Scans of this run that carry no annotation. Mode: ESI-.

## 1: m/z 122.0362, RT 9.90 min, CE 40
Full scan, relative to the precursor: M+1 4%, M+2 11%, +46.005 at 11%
61.9876 999
76.9123 134
94.9805 184
98.1311 157
122.0357 230

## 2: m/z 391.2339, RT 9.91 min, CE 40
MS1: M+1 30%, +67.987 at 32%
64.0179 891
67.0001 757
79.9569 885
118.0293 962
352.0954 986
384.3875 999

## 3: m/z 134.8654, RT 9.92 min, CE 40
134.0367 30
134.8656 999
135.0195 34
135.0448 26

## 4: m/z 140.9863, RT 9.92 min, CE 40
97.0596 999

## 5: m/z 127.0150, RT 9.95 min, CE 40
68.0136 391
78.9655 455
82.9458 676
82.9892 999
85.0406 909
127.0149 476

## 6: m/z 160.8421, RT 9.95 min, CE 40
56.0193 59
59.0132 67
70.9557 58
73.0289 118
92.9275 71
104.9866 124
160.8423 999

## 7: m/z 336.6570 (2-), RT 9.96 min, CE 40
59.7354 201
75.0083 821
79.9572 358
85.0291 976
92.3630 191
101.4595 207
106.9809 209
124.0076 236
137.5508 195
336.6569 502
432.3770 236
480.2833 316
491.3933 232
498.2865 999

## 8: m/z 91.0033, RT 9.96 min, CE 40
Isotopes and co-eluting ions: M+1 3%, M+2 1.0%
62.9406 449
65.0139 999
65.9337 457
85.0636 480

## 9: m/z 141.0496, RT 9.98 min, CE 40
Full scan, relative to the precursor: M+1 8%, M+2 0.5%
97.0596 999
141.0497 295

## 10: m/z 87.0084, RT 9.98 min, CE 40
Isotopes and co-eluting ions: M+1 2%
63.3110 63
63.4477 59
69.4882 64
80.3231 63
87.0083 999

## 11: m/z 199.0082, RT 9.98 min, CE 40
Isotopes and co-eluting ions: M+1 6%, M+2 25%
63.9289 42
97.0596 631
98.9562 45
103.9762 43
114.9518 74
119.0506 253
141.0499 999
172.1761 42

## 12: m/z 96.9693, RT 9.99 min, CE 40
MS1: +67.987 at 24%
78.9585 999
96.9694 162

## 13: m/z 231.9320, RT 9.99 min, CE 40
87.9942 223
100.9710 193
103.0586 999
104.1087 217
153.0110 276
211.1707 246

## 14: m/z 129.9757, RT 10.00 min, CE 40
61.9878 999
65.0139 464

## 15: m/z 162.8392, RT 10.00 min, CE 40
119.0503 999
162.8390 183

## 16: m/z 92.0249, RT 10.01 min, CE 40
65.0139 999
92.0252 395

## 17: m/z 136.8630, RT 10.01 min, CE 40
93.0345 999
136.8631 86

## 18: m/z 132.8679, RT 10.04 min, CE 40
54.0702 21
78.9587 22
84.0412 23
96.9694 84
106.0414 28
132.8680 999

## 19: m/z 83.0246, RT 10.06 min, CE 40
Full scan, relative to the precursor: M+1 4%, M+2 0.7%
56.0008 5
66.9585 7
68.0008 21
83.0247 999

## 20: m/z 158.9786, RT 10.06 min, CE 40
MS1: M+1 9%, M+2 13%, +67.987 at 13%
80.7144 42
92.0868 68
102.9884 999
106.2871 52
130.9836 791

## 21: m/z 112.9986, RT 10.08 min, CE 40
68.9952 999

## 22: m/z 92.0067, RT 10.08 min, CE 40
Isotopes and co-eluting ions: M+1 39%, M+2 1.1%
65.0139 999

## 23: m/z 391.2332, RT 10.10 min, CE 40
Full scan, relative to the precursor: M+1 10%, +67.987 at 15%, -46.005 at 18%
56.0631 129
75.0083 235
78.9586 999
94.9651 136
96.9691 206
191.2407 146
194.2170 142
229.0870 150
241.0468 175
391.2336 227

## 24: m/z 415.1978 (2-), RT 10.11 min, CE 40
70.4328 710
71.0135 959
71.4306 692
85.0292 999
89.3967 734
92.5362 775
96.0129 661
106.9519 673
126.2983 731
139.2456 752
140.6721 763
318.8918 849
530.6386 831
675.8934 845

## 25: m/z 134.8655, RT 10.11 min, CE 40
50.0597 17
56.9099 19
65.0141 19
66.0766 17
73.0112 21
134.8656 999

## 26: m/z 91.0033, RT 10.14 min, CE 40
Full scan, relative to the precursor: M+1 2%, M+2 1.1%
51.0640 775
64.0835 740
65.0139 999

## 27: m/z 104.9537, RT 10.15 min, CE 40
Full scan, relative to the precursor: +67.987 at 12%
58.3214 648
58.8497 608
76.9583 999
97.9081 637

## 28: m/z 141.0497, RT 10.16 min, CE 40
97.0596 999
141.0495 285

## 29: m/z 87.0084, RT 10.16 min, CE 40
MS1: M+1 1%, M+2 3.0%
64.9158 71
65.3351 62
87.0082 999

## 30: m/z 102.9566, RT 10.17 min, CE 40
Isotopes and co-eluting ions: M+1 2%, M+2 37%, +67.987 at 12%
59.0132 999
61.8610 83
61.9881 97
62.8553 84
74.9614 346

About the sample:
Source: Canis lupus familiaris
Mass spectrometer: Thermo Q Exactive Orbitrap
Material: serum
Sample: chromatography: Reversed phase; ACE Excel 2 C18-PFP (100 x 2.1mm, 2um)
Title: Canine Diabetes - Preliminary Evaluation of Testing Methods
